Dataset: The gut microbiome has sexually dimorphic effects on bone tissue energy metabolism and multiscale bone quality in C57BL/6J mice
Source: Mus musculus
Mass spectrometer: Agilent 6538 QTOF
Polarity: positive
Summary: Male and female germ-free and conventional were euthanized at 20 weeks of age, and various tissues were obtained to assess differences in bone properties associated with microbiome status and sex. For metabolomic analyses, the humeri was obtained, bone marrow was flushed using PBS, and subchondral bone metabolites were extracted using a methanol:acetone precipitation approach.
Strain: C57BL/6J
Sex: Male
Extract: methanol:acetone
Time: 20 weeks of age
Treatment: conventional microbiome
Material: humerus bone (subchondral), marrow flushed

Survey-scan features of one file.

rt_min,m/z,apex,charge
4.55,264.839,6.3e3,-
4.55,104.435,4.9e3,-
4.55,248.866,4.7e3,-
4.57,122.141,9.4e3,-
4.57,353.877,7.1e3,-
4.57,190.908,5.9e3,-
4.57,124.920,5.1e3,-
4.57,122.160,4.6e3,-
4.57,103.092,3.6e3,-
4.57,462.855,2.7e3,-
4.59,478.830,3.5e3,-
4.59,104.548,3.4e3,-
4.62,104.314,9.3e3,-
4.62,162.145,6.7e3,-
4.64,343.983,8.1e3,-
4.64,328.009,6.9e3,-
4.64,682.394,4.3e3,-
4.66,332.179,9.4e3,-
4.66,104.381,6.5e3,-
4.66,104.392,6.2e3,-
4.66,343.958,4.9e3,-
4.69,210.043,9.2e3,-
4.69,193.996,7.2e3,-
4.69,104.488,5.0e3,-
4.71,178.020,6.5e3,-
4.71,801.379,5.9e3,-
4.75,748.516,8.8e3,-
4.75,714.376,8.8e3,-
4.78,169.168,6.9e3,-
4.80,790.527,7.9e3,-
4.80,724.516,7.6e3,-
4.84,768.544,8.1e3,-
4.84,113.105,7.8e3,-
4.84,114.088,7.4e3,-
4.84,194.010,6.4e3,-
4.84,134.016,6.1e3,-
4.87,103.092,9.0e3,-
4.87,144.079,7.3e3,-
4.87,338.247,5.9e3,-
4.89,438.173,7.0e3,-
4.91,301.049,7.4e3,-
4.96,149.055,8.4e3,-
4.96,282.113,7.9e3,-
4.96,419.278,7.0e3,-
4.98,166.056,8.5e3,-
4.98,220.059,8.3e3,-
4.98,451.160,7.0e3,-
4.98,142.082,5.0e3,-
5.00,150.055,8.2e3,-
5.00,599.378,7.3e3,-
5.00,213.119,7.2e3,-
5.00,277.135,6.2e3,-
5.00,169.168,5.8e3,-
5.03,347.287,9.2e3,-
5.03,126.124,9.1e3,-
5.03,585.369,8.7e3,-
5.03,112.109,8.1e3,-
5.03,473.140,7.6e3,-
5.05,126.019,9.4e3,-
5.05,376.970,7.6e3,-
5.05,360.998,6.6e3,-
5.05,141.134,4.9e3,-
5.07,173.199,8.7e3,-
5.07,185.958,8.5e3,-
5.07,420.989,7.8e3,-
5.07,399.006,6.9e3,-
5.07,245.950,6.9e3,-
5.07,338.190,6.6e3,-
5.07,405.017,6.0e3,-
5.07,148.000,4.5e3,-
5.09,128.140,9.6e3,-
5.09,201.928,7.2e3,-
5.09,145.166,6.7e3,-
5.09,207.992,6.6e3,-
5.12,222.143,8.2e3,-
5.12,212.140,5.9e3,-
5.12,288.068,5.4e3,-
5.12,483.354,4.6e3,-
5.14,288.197,9.7e3,-
5.14,563.251,7.4e3,-
5.16,547.279,8.4e3,-
5.16,185.996,6.2e3,-
5.16,123.135,5.2e3,-
5.18,488.229,9.5e3,-
5.18,166.128,7.5e3,-
5.18,858.515,4.9e3,-
5.18,406.123,4.8e3,-
5.18,348.007,4.2e3,-
5.18,519.245,3.3e3,-
5.21,160.127,6.4e3,-
5.21,261.128,5.6e3,-
5.21,310.052,4.3e3,-
5.21,106.047,4.2e3,-
5.23,165.985,7.9e3,-
5.23,808.503,5.4e3,-
5.23,284.120,5.3e3,-
5.23,453.157,4.4e3,-
5.23,266.068,4.3e3,-
5.23,199.985,3.9e3,-
5.23,332.034,3.6e3,-
5.25,409.276,6.4e3,-
5.25,114.891,4.6e3,-
5.25,282.043,4.0e3,-
5.28,154.021,7.4e3,-
5.28,371.320,5.0e3,-
5.28,530.279,4.5e3,-
5.30,393.302,4.9e3,-
5.30,814.546,4.6e3,-
5.30,810.512,4.5e3,-
5.30,588.301,4.4e3,-
5.30,740.441,4.3e3,-
5.32,139.117,7.2e3,-
5.32,240.230,5.6e3,-
5.32,604.292,4.2e3,-
5.32,790.547,3.2e3,-
5.34,139.104,9.5e3,-
5.34,788.534,8.0e3,1
5.34,309.030,7.3e3,-
5.34,207.962,6.7e3,-
5.34,333.995,5.8e3,-
5.34,476.193,5.3e3,-
5.34,209.958,4.1e3,-
5.34,597.362,3.2e3,-
5.37,893.463,6.7e3,1
5.37,447.761,5.5e3,-
5.37,318.052,4.4e3,-
5.37,114.088,3.0e3,-
5.39,195.117,6.0e3,-
5.39,111.940,5.4e3,-
5.39,196.070,4.7e3,-
5.39,340.034,4.5e3,-
5.39,271.158,3.6e3,-
5.41,126.089,4.2e3,-
5.43,180.095,8.1e3,-
5.43,298.040,6.7e3,-
5.43,112.050,5.3e3,-
5.43,101.962,4.9e3,-
5.46,177.019,7.3e3,-
5.46,126.961,7.3e3,-
5.46,159.003,5.7e3,-
5.46,371.045,4.1e3,-
5.46,137.917,3.9e3,-
5.48,102.951,5.0e3,-
5.48,349.059,3.5e3,-
5.50,120.090,9.5e3,-
5.50,122.903,5.5e3,-
5.50,169.055,5.0e3,-
5.50,359.084,4.1e3,-
5.53,273.115,5.2e3,-
5.53,147.075,5.1e3,-
5.53,124.260,3.3e3,-
5.55,120.907,8.9e3,-
5.57,158.035,5.4e3,-
5.57,260.948,4.5e3,-
5.57,124.342,2.3e3,-
5.59,385.267,5.4e3,-
5.59,261.178,5.4e3,-
5.59,462.286,5.1e3,-
5.59,100.074,4.6e3,-
5.62,460.270,6.4e3,-
5.62,570.247,6.1e3,-
5.62,937.487,4.6e3,-
5.62,564.242,4.1e3,-
5.64,156.095,5.5e3,-
5.64,132.063,5.3e3,-
5.64,118.369,4.1e3,-
5.66,128.069,9.3e3,-
5.66,530.319,6.5e3,-
5.66,341.299,4.5e3,-
5.66,259.147,3.7e3,-
5.68,524.265,8.6e3,-
5.68,244.148,6.6e3,-
5.68,192.116,3.7e3,-
5.71,500.267,5.2e3,-
5.71,240.095,4.1e3,-
5.71,313.269,3.5e3,-
5.77,476.269,7.9e3,-
5.77,169.983,4.0e3,-
5.77,452.269,2.6e3,-
5.77,124.357,2.2e3,-
5.82,227.000,3.6e3,-
5.82,931.515,3.3e3,-
5.82,124.303,3.0e3,-
5.84,206.020,9.6e3,-
5.84,965.538,6.1e3,-
5.84,491.786,5.3e3,-
5.84,228.002,3.6e3,-
5.84,933.530,2.8e3,-
5.84,122.141,2.5e3,-
5.87,887.554,5.2e3,-
5.87,468.341,3.3e3,-
5.87,466.326,3.0e3,-
5.89,900.536,5.0e3,1
5.89,325.990,4.3e3,-
5.89,112.895,3.5e3,-
5.89,123.154,2.2e3,-
5.91,440.308,5.0e3,-
5.93,266.051,9.2e3,-
5.93,449.138,5.5e3,-
5.93,126.089,3.6e3,-
